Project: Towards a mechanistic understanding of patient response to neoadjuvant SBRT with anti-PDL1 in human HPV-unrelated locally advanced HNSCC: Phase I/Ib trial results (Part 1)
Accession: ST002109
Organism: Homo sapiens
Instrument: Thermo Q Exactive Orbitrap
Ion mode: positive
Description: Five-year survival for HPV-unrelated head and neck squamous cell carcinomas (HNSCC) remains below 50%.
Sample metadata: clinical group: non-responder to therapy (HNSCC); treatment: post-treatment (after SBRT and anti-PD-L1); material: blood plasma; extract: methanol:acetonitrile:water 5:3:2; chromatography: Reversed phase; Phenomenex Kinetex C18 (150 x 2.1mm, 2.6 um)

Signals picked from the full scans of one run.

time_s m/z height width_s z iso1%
130 795.572 5.9e3 5 - -
131 315.122 1.7e4 3 - -
131 802.535 4.4e3 6 - -
132 149.060 4.5e4 3 - -
132 337.104 3.3e4 3 - -
132 448.342 1.5e4 3 - -
132 302.232 1.4e4 3 - -
132 129.139 1.3e4 4 - -
132 195.101 1.2e4 3 - -
132 112.896 1.2e4 5 - -
132 332.149 1.1e4 2 - -
132 307.188 9.8e3 2 - -
132 285.206 9.8e3 2 - -
132 480.308 7.4e3 4 - -
132 269.107 5.1e3 5 - -
132 227.201 4.3e3 3 - -
132 279.206 1.7e4 2 - -
132 465.128 7.4e3 10 - -
132 424.342 1.3e5 3 1 27
133 298.346 1.5e4 3 - -
133 357.278 1.3e4 2 - -
133 227.154 5.7e3 12 - -
133 787.663 5.5e3 5 - -
133 137.107 5.4e3 4 - -
133 831.568 5.2e3 8 - -
133 281.165 4.2e4 3 1 20
134 186.185 6.2e3 3 - -
134 103.087 8.5e3 4 - -
135 115.070 8.0e3 3 - -
135 207.033 6.4e3 5 - -
135 150.077 4.8e3 4 - -
135 799.543 6.4e3 7 - -
135 225.098 6.2e3 2 - -
136 98.985 1.1e4 2 - -
136 794.565 7.2e3 3 - -
136 226.216 7.2e3 4 - -
137 267.172 6.7e4 3 - -
137 769.555 7.4e3 4 - -
138 332.331 9.1e4 3 1 20
138 365.136 5.1e4 2 - -
138 146.117 4.8e4 3 - -
138 402.358 4.4e4 2 - -
138 253.227 3.2e4 6 - -
138 343.154 2.5e4 2 - -
138 235.169 2.3e4 2 - -
138 83.081 2.2e4 13 - -
138 431.315 2.0e4 2 - -
138 232.985 1.6e4 8 - -
138 233.078 1.2e4 3 - -
138 136.075 1.1e4 5 - -
138 86.072 1.1e4 2 - -
138 366.373 1.0e4 6 - -
138 118.065 9.0e3 7 - -
138 241.227 8.8e3 3 - -
138 390.112 8.7e3 7 - -
138 174.149 8.1e3 4 - -
138 174.077 8.1e3 5 - -
138 140.126 7.0e3 8 - -
138 160.080 6.5e3 2 - -
138 82.042 5.5e3 4 - -
138 163.075 5.1e4 2 - -
138 170.081 1.2e4 29 - -
138 133.051 8.7e3 8 - -
138 91.051 6.5e3 3 - -
138 241.074 6.0e3 3 - -
138 169.072 4.9e3 4 - -
138 83.040 1.7e4 5 - -
138 105.045 8.9e3 4 - -
139 81.018 7.9e3 8 - -
139 400.342 8.0e4 4 1 22
139 399.250 2.1e4 1 - -
139 219.174 1.7e4 3 - -
139 200.201 1.3e4 4 - -
139 154.086 1.3e4 20 - -
139 124.076 1.1e4 30 - -
139 595.156 9.8e3 9 - -
139 136.083 6.9e3 6 - -
140 79.042 6.9e3 5 - -
140 85.053 9.9e3 8 - -
140 140.035 6.9e3 8 - -
141 137.065 1.1e4 11 - -
141 256.263 1.1e4 4 - -
141 215.128 1.1e4 11 - -
141 224.067 9.8e3 14 - -
141 181.026 9.0e3 12 - -
141 206.058 8.7e3 7 - -
141 196.091 8.1e3 4 - -
141 465.128 8.0e3 6 - -
141 281.051 7.8e3 5 - -
141 426.357 1.8e5 2 1 29
141 279.159 1.1e5 2 1 20
141 149.023 1.1e5 2 - -
141 326.378 3.1e4 3 - -
141 205.086 2.4e4 2 - -
141 88.113 2.3e4 3 - -
141 272.258 2.2e4 2 - -
141 190.050 1.9e4 2 - -
141 372.346 1.5e4 2 - -
141 156.042 1.4e4 3 - -
141 150.128 1.2e4 12 - -
141 794.566 8.1e3 4 - -
141 340.357 1.4e4 5 - -
141 228.232 9.4e3 13 - -
141 99.045 8.8e3 10 - -
141 189.113 7.6e3 7 - -
142 82.639 2.5e4 8 - -
142 83.486 2.4e4 6 - -
142 139.157 1.4e4 5 - -
142 141.015 1.4e4 5 - -
142 116.053 1.2e4 16 - -
142 391.284 9.5e3 16 - -
142 125.059 9.5e3 4 - -
142 160.097 9.3e3 6 - -
142 538.149 8.5e3 5 - -
142 216.088 7.8e3 5 - -
142 219.123 7.4e3 4 - -
142 119.053 5.8e3 2 - -
143 340.348 6.5e3 3 - -
143 284.331 2.5e4 3 - -
143 134.045 1.3e4 33 - -
143 629.194 9.2e3 7 - -
143 227.154 9.1e3 9 - -
143 796.075 9.1e3 4 - -
143 127.074 9.0e3 3 - -
143 86.037 8.2e3 2 - -
143 70.030 6.8e3 3 - -
143 179.129 6.6e3 5 - -
143 192.088 8.5e3 12 - -
144 298.082 1.5e4 31 - -
144 736.575 1.3e4 3 - -
144 811.600 1.2e4 3 - -
144 497.343 1.1e4 6 - -
144 356.070 1.1e4 12 - -
144 227.104 9.5e3 3 - -
144 241.074 9.0e3 3 - -
144 86.084 8.8e3 14 - -
144 132.066 8.6e3 6 - -
144 182.081 8.4e3 7 - -
144 100.027 7.4e3 3 - -
145 83.040 1.5e4 11 - -
145 86.072 1.0e4 15 - -
145 832.581 9.5e3 6 - -
145 254.248 9.2e3 9 - -
145 151.087 8.8e3 7 - -
145 269.107 8.6e3 11 - -
145 115.070 8.6e3 9 - -
145 824.554 8.4e3 4 - -
145 114.043 1.1e4 20 - -
145 145.985 6.6e3 5 - -
146 611.167 9.8e3 14 - -
147 147.079 1.2e4 15 - -
147 465.128 1.1e4 3 - -
147 256.263 1.1e4 17 - -
147 595.156 9.9e3 14 - -
147 795.571 9.3e3 5 - -
147 196.091 9.3e3 9 - -
147 140.126 7.5e3 5 - -
147 146.060 6.5e3 3 - -
148 123.055 1.6e5 34 - -
148 109.076 7.7e4 17 - -
148 98.048 6.3e4 17 - -
148 136.076 1.3e4 21 - -
148 196.119 1.2e4 29 - -
148 67.030 1.1e4 14 - -
148 168.065 1.0e4 27 - -
148 79.042 9.4e3 10 - -
148 127.062 8.1e3 11 - -
148 119.053 7.8e3 4 - -
148 178.081 7.4e3 3 - -
148 226.216 6.9e3 5 - -
148 222.098 5.9e3 2 - -
148 152.045 1.0e4 6 - -
148 248.059 9.6e3 5 - -
148 299.061 6.9e3 4 - -
148 80.949 7.1e4 21 - -
148 204.124 9.6e3 12 - -
148 236.114 6.0e3 5 - -
149 82.042 1.1e4 10 - -
149 240.232 1.0e4 5 - -
149 115.076 7.8e3 6 - -
149 150.077 6.6e3 4 - -
149 104.107 3.2e5 5 - -
149 610.183 1.3e4 8 - -
149 158.964 8.5e3 4 - -
149 207.033 8.4e3 4 - -
149 89.035 8.0e3 3 - -
149 154.134 7.9e3 6 - -
150 83.040 1.8e4 8 - -
150 230.103 9.2e3 10 - -
150 70.030 8.6e3 5 - -
150 669.174 7.7e3 10 - -
150 212.092 7.4e3 4 - -
150 121.064 1.6e5 18 - -
150 162.077 1.1e4 11 - -
150 156.065 1.1e4 17 - -
150 70.041 9.9e3 3 - -
150 103.087 9.6e3 9 - -
150 125.035 9.4e3 7 - -
150 72.058 9.4e3 5 - -
150 85.053 9.1e3 6 - -
150 125.059 9.0e3 8 - -
150 189.077 8.9e3 2 - -
150 140.126 8.7e3 6 - -
150 181.085 8.5e3 5 - -
150 180.065 7.4e3 4 - -
150 118.062 6.6e3 2 - -
150 89.060 6.6e3 3 - -
150 257.114 1.0e4 11 - -
150 170.096 9.6e3 10 - -
150 186.131 6.2e3 3 - -
151 82.639 1.3e4 15 - -
151 101.048 1.1e4 19 - -
151 374.098 1.0e4 25 - -
151 216.088 9.1e3 8 - -
152 324.326 1.3e5 2 1 28
152 654.331 5.0e4 2 1 44
152 113.060 4.4e4 4 - -
152 637.305 4.3e4 2 - -
152 659.287 2.7e4 2 - -
152 360.362 1.0e4 2 - -
152 279.232 9.3e3 2 - -
152 776.606 7.6e3 3 - -
153 736.574 1.0e4 4 - -
153 179.129 8.7e3 3 - -
153 228.232 1.1e4 7 - -
153 299.079 1.0e4 22 - -
153 465.128 8.9e3 4 - -
153 125.084 7.6e3 5 - -
153 133.076 7.5e3 5 - -
153 429.089 7.5e3 3 - -
153 161.078 1.4e4 14 - -
153 771.571 1.1e4 7 - -
154 428.373 4.9e4 2 - -
154 430.389 3.7e4 3 1 28
154 343.295 3.0e4 7 - -
154 254.248 1.4e4 7 - -
154 83.487 1.4e4 4 - -
154 189.087 9.7e3 15 - -
154 129.102 8.8e3 6 - -
154 544.338 7.4e3 3 - -
154 160.097 6.0e3 2 - -
155 675.675 3.5e4 3 1 54
155 96.922 1.4e4 25 - -
155 85.062 7.9e3 3 - -
155 546.354 7.9e3 8 - -
155 150.077 7.4e3 4 - -
155 113.060 4.3e4 2 - -
155 203.092 1.1e4 13 - -
155 391.284 1.0e4 4 - -
155 123.069 1.0e4 2 - -
155 228.196 8.3e3 5 - -
155 257.114 8.1e3 3 - -
155 555.176 6.9e3 5 - -
156 321.315 1.2e4 3 - -
156 85.053 9.5e3 3 - -
157 600.467 1.7e4 2 - -
157 240.232 1.1e4 7 - -
157 282.279 6.9e3 3 - -
157 512.415 2.7e4 2 - -
157 556.441 2.0e4 2 - -
157 156.065 1.2e4 11 - -
157 169.072 1.0e4 25 - -
157 216.088 9.1e3 5 - -
157 215.104 8.4e3 3 - -
157 216.124 7.9e3 5 - -
157 181.085 7.7e3 6 - -
158 468.389 2.2e4 3 - -
158 156.041 1.6e4 24 - -
158 122.925 1.5e4 7 - -
158 129.139 1.2e4 2 - -
158 831.568 7.7e3 2 - -
158 268.263 7.2e3 4 - -
158 145.985 6.9e3 5 - -
158 85.068 1.9e4 10 - -
158 142.050 1.3e4 26 - -
158 281.052 1.1e4 22 - -
158 234.098 1.0e4 22 - -
158 140.126 9.2e3 3 - -
158 137.065 9.2e3 7 - -
158 99.019 8.4e3 4 - -
158 119.053 8.1e3 6 - -
158 230.103 8.0e3 4 - -
158 217.104 2.8e4 4 - -
158 112.896 1.9e4 9 - -
158 424.363 1.7e4 3 - -
158 834.598 1.7e4 23 - -
158 150.128 1.4e4 20 - -
158 429.319 1.3e4 2 - -
158 811.599 1.1e4 5 - -
158 169.145 9.3e3 5 - -
158 99.045 7.2e3 3 - -
159 146.117 4.7e4 4 - -
159 798.539 1.9e4 19 - -
159 380.337 1.4e4 5 - -
159 733.556 1.1e4 7 - -
159 136.112 9.9e3 8 - -
159 153.139 8.3e3 3 - -
159 113.060 4.7e4 4 - -
159 100.027 1.1e4 7 - -
159 595.135 1.1e4 24 - -
159 143.045 1.1e4 11 - -
159 164.070 9.6e3 6 - -
159 281.247 7.4e3 3 - -
159 140.036 7.3e3 5 - -
160 215.128 9.9e3 6 - -
160 151.087 8.8e3 5 - -
160 86.037 1.3e4 3 - -
160 130.098 9.9e3 6 - -
160 161.078 9.8e3 5 - -
160 150.077 9.3e3 4 - -
160 189.077 9.1e3 7 - -
160 87.045 8.3e3 10 - -
160 121.975 1.1e4 11 - -
160 224.067 9.8e3 9 - -
160 391.284 8.0e3 4 - -
160 312.362 6.9e3 4 - -
161 125.059 1.2e4 7 - -
161 127.074 1.1e4 5 - -
161 67.030 9.3e3 10 - -
161 170.096 8.5e3 6 - -
161 352.321 1.4e4 2 - -
161 180.113 7.6e3 3 - -
162 82.639 2.8e4 8 - -
162 83.486 2.7e4 6 - -
162 139.158 1.4e4 4 - -
162 97.053 1.1e4 2 - -
162 152.045 9.6e3 5 - -
162 141.014 1.3e4 4 - -
162 86.072 1.1e4 10 - -
162 109.102 1.0e4 13 - -
162 178.097 9.7e3 8 - -
163 482.405 1.6e4 5 - -
163 173.078 1.5e4 10 - -
163 135.003 8.7e3 3 - -
163 783.571 2.0e5 16 - -
163 787.603 1.9e5 16 - -
163 759.572 1.8e5 14 - -
163 780.551 1.2e5 6 1 53
163 809.586 7.3e4 5 1 47
163 804.550 7.0e4 5 1 50
163 748.584 6.6e4 13 - -
163 807.571 5.8e4 5 - -
163 554.175 5.3e4 2 1 47
163 775.603 4.5e4 14 1 30
163 735.572 4.0e4 3 - -
163 756.551 4.0e4 7 - -
163 346.009 2.8e4 16 - -
163 520.339 2.3e4 5 - -
163 830.565 2.1e4 3 - -
163 526.431 2.0e4 3 - -
163 394.352 2.0e4 2 - -
163 828.550 1.7e4 4 1 46
163 797.585 1.7e4 3 - -
163 840.523 1.6e4 27 - -
163 438.378 1.5e4 4 - -
163 768.551 1.5e4 7 - -
163 725.555 1.4e4 31 - -
163 783.067 1.4e4 2 - -
163 766.573 1.4e4 18 1 59
163 794.565 1.4e4 8 - -
163 629.195 1.3e4 6 - -
163 443.334 1.3e4 3 - -
163 811.667 1.3e4 13 - -
163 154.134 1.3e4 3 - -
163 835.602 1.2e4 3 - -
163 179.129 1.1e4 7 - -
163 350.326 1.1e4 2 - -
163 282.279 1.1e4 10 - -
163 167.081 1.1e4 5 - -
163 570.457 9.5e3 3 - -
163 268.263 9.3e3 3 - -
163 497.343 9.2e3 2 - -
163 281.165 8.3e3 2 - -
163 167.930 7.6e3 5 - -
164 771.571 1.2e4 9 - -
164 356.070 1.2e4 12 - -
164 299.079 1.1e4 7 - -
164 227.154 1.1e4 8 - -
164 801.618 8.9e3 5 - -
164 166.086 8.8e3 15 - -
164 595.156 8.8e3 7 - -
164 866.539 8.5e3 6 - -
164 85.062 7.4e3 4 - -
164 99.045 7.3e3 5 - -
165 113.060 4.4e4 5 - -
165 281.247 2.5e4 2 - -
165 158.056 1.3e4 29 - -
165 83.037 1.1e4 9 - -
165 228.232 1.0e4 5 - -
165 103.956 9.8e3 16 - -
165 189.077 9.7e3 2 - -
165 125.035 8.3e3 9 - -
165 139.158 1.1e4 3 - -
165 168.113 1.1e4 14 - -
165 179.056 7.9e3 2 - -
167 222.098 9.9e3 9 - -
167 206.067 7.8e3 4 - -
167 226.216 7.4e3 2 - -
167 269.226 9.1e4 2 1 20
167 465.127 9.6e3 4 - -
